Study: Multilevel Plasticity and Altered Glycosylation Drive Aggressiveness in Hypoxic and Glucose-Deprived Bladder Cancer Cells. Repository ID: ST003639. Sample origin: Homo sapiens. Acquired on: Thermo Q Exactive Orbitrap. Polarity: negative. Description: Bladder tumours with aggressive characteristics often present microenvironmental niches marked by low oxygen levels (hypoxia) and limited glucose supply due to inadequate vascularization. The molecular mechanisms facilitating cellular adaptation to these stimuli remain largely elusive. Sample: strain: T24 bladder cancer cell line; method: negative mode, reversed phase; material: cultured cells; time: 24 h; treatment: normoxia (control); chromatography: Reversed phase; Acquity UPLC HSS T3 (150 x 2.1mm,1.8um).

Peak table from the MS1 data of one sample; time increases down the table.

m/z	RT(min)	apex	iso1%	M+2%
179.0417	3.31	8.3e4	-	-
375.8172	3.31	6.0e4	-	-
249.0329	3.34	1.7e5	-	-
180.9127	3.34	1.3e5	-	-
214.8981	3.34	1.1e5	-	-
215.0100	3.34	1.1e5	-	-
178.9711	3.34	9.6e4	-	-
168.9313	3.34	7.6e4	-	-
187.8540	3.34	7.6e4	-	-
139.9774	3.34	7.4e4	-	-
438.8580	3.34	7.3e4	-	-
150.9929	3.34	6.6e4	-	-
245.1037	3.36	8.4e4	-	-
120.8980	3.36	7.3e4	-	-
211.9084	3.36	6.5e4	-	-
227.0929	3.38	2.4e5	-	-
181.0538	3.38	1.4e5	-	-
356.8931	3.38	8.4e4	-	-
333.7926	3.38	6.6e4	-	-
221.8428	3.38	6.3e4	-	-
245.0124	3.40	2.4e5	-	-
275.0459	3.40	1.5e5	-	-
155.0708	3.40	9.1e4	-	-
233.0616	3.40	7.9e4	-	-
266.9606	3.42	2.5e5	-	-
250.9881	3.42	2.4e5	-	-
255.0099	3.42	1.1e5	-	-
284.9188	3.45	1.4e5	-	-
187.9294	3.45	7.2e4	-	-
248.9133	3.45	6.8e4	-	-
117.0183	3.45	5.9e4	-	-
191.9324	3.47	2.6e5	-	-
169.0867	3.47	1.4e5	-	-
342.8248	3.47	1.4e5	-	-
292.8918	3.47	1.3e5	-	-
214.8911	3.47	9.5e4	-	-
336.8598	3.49	3.4e5	-	-
119.9143	3.49	1.6e5	-	-
178.9912	3.49	1.5e5	-	-
396.7900	3.49	1.4e5	-	-
112.9903	3.49	1.1e5	-	-
360.8414	3.49	1.0e5	-	-
146.9482	3.49	8.7e4	-	-
190.9434	3.49	8.3e4	-	-
277.9158	3.49	8.2e4	-	-
175.9512	3.49	7.6e4	-	-
208.0981	3.49	7.6e4	-	-
358.9736	3.49	6.8e4	-	-
268.8747	3.49	6.8e4	-	-
164.9565	3.49	6.3e4	-	-
212.9389	3.49	5.8e4	-	-
144.9427	3.51	4.6e5	-	-
151.0395	3.51	4.5e5	-	-
178.9660	3.51	1.5e5	-	-
280.9989	3.51	1.3e5	-	-
296.9713	3.51	1.2e5	-	-
190.9135	3.51	8.8e4	-	-
146.9281	3.51	8.1e4	-	-
216.8854	3.51	7.6e4	-	-
240.8303	3.51	7.1e4	-	-
316.8155	3.51	6.8e4	-	-
367.8470	3.53	6.3e4	-	-
186.1135	3.55	1.7e5	-	-
290.8624	3.55	1.1e5	-	-
147.9385	3.58	1.8e5	-	-
174.9689	3.58	1.4e5	-	-
220.9625	3.58	1.0e5	-	-
192.9495	3.58	6.5e4	-	-
308.8864	3.58	6.2e4	-	-
166.9933	3.60	4.8e5	-	-
300.8911	3.60	3.7e5	-	-
270.9637	3.60	3.5e5	-	-
218.9651	3.60	2.9e5	-	-
173.1181	3.60	2.7e5	-	-
298.9587	3.60	2.0e5	-	-
312.9476	3.60	1.4e5	-	-
238.9576	3.60	1.4e5	-	-
348.9411	3.60	1.2e5	-	-
312.9138	3.60	1.2e5	-	-
210.9838	3.60	1.1e5	-	-
328.9199	3.60	1.1e5	-	-
187.9418	3.60	1.0e5	-	-
305.9107	3.60	9.0e4	-	-
272.9599	3.60	8.3e4	-	-
348.9752	3.62	3.5e5	-	-
227.9741	3.62	2.6e5	-	-
282.9145	3.62	1.7e5	-	-
181.8998	3.62	1.1e5	-	-
219.0665	3.62	1.1e5	-	-
99.0078	3.62	7.1e4	-	-
306.8697	3.64	2.6e5	-	-
182.9952	3.64	1.6e5	-	-
264.8744	3.64	8.6e4	-	-
250.9769	3.64	7.3e4	-	-
376.8522	3.64	6.7e4	-	-
193.0505	3.66	3.0e5	-	-
370.8391	3.66	1.4e5	-	-
269.9369	3.66	1.4e5	-	-
192.9326	3.66	1.3e5	-	-
317.8812	3.66	9.9e4	-	-
163.0397	3.66	8.2e4	-	-
518.8335	3.66	7.2e4	-	-
387.8429	3.66	7.2e4	-	-
362.8753	3.66	6.1e4	-	-
150.0013	3.68	2.2e5	-	-
182.9726	3.68	1.5e5	-	-
328.8861	3.68	9.6e4	-	-
202.0091	3.68	9.6e4	-	-
289.0615	3.71	1.2e5	-	-
180.9889	3.71	9.1e4	-	-
123.0080	3.71	8.3e4	-	-
189.8704	3.71	7.7e4	-	-
189.1132	3.71	7.5e4	-	-
259.0282	3.73	2.0e5	-	-
244.9861	3.73	2.0e5	-	-
174.9424	3.73	1.4e5	-	-
178.9634	3.73	1.3e5	-	-
187.8743	3.73	1.2e5	-	-
352.8712	3.73	1.0e5	-	-
214.8618	3.73	9.7e4	-	-
137.9094	3.73	9.4e4	-	-
464.8237	3.73	8.9e4	-	-
385.2722	3.73	8.8e4	-	-
297.9319	3.73	7.8e4	-	-
185.0818	3.75	2.8e5	-	-
317.0338	3.75	1.5e5	-	-
190.9354	3.75	9.5e4	-	-
187.8461	3.75	9.1e4	-	-
301.0616	3.75	8.5e4	-	-
275.8806	3.75	7.2e4	-	-
358.9738	3.75	6.9e4	-	-
196.9843	3.77	1.1e5	-	-
214.8910	3.77	1.1e5	-	-
322.8922	3.77	9.1e4	-	-
315.8055	3.77	8.7e4	-	-
322.9178	3.77	7.0e4	-	-
300.8327	3.79	1.7e5	-	-
343.8216	3.79	1.2e5	-	-
235.9610	3.79	1.1e5	-	-
217.8659	3.81	6.9e4	-	-
392.8481	3.81	6.7e4	-	-
187.1338	3.84	2.5e5	-	-
252.9948	3.84	2.2e5	-	-
272.1877	3.84	1.7e5	-	-
334.8654	3.84	8.5e4	-	-
196.9438	3.84	8.2e4	-	-
222.8996	3.84	7.7e4	-	-
335.8631	3.86	3.1e5	-	-
175.8734	3.86	1.0e5	-	-
438.8234	3.86	9.5e4	-	-
281.8558	3.86	7.9e4	-	-
424.7849	3.86	7.9e4	-	-
538.7487	3.86	7.1e4	-	-
187.8693	3.86	6.3e4	-	-
526.1671	3.88	6.1e5	35	-
276.9148	3.88	5.0e5	-	-
280.9417	3.88	3.4e5	-	-
259.1195	3.88	2.2e5	-	-
325.8344	3.88	1.2e5	-	-
214.9646	3.88	5.9e4	-	-
239.0930	3.90	5.7e5	-	-
298.8361	3.90	4.9e5	-	-
315.8262	3.90	4.0e5	-	-
167.9727	3.90	4.0e5	-	-
178.9856	3.90	1.0e5	-	-
222.8637	3.90	8.3e4	-	-
265.8518	3.90	6.9e4	-	-
386.8426	3.92	4.8e5	-	-
200.9654	3.92	4.0e5	-	-
342.8452	3.92	3.5e5	-	-
173.1180	3.92	2.9e5	-	-
267.8988	3.92	2.4e5	-	-
250.8590	3.92	2.2e5	-	-
278.9435	3.92	2.1e5	-	-
314.8294	3.92	1.4e5	-	-
174.9630	3.92	1.1e5	-	-
194.9898	3.92	1.0e5	-	-
256.8390	3.92	9.1e4	-	-
159.9816	3.92	7.9e4	-	-
316.8706	3.92	7.0e4	-	-
193.9109	3.92	6.5e4	-	-
367.8468	3.92	6.4e4	-	-
466.8181	3.95	4.2e5	-	-
185.1182	3.95	4.1e5	-	-
380.8669	3.95	2.7e5	-	-
465.8213	3.95	1.8e5	-	-
456.7894	3.95	1.6e5	-	-
323.8597	3.95	1.1e5	-	-
178.9906	3.95	9.0e4	-	-
378.8464	3.95	8.6e4	-	-
326.9047	3.95	7.3e4	-	-
236.0967	3.97	2.1e5	-	-
397.8570	3.97	1.0e5	-	-
299.8362	3.97	8.8e4	-	-
178.9236	3.97	8.2e4	-	-
218.9315	3.97	7.8e4	-	-
283.8762	3.97	7.5e4	-	-
187.9296	3.97	7.2e4	-	-
267.8491	3.97	6.7e4	-	-
316.8022	3.99	1.8e5	-	-
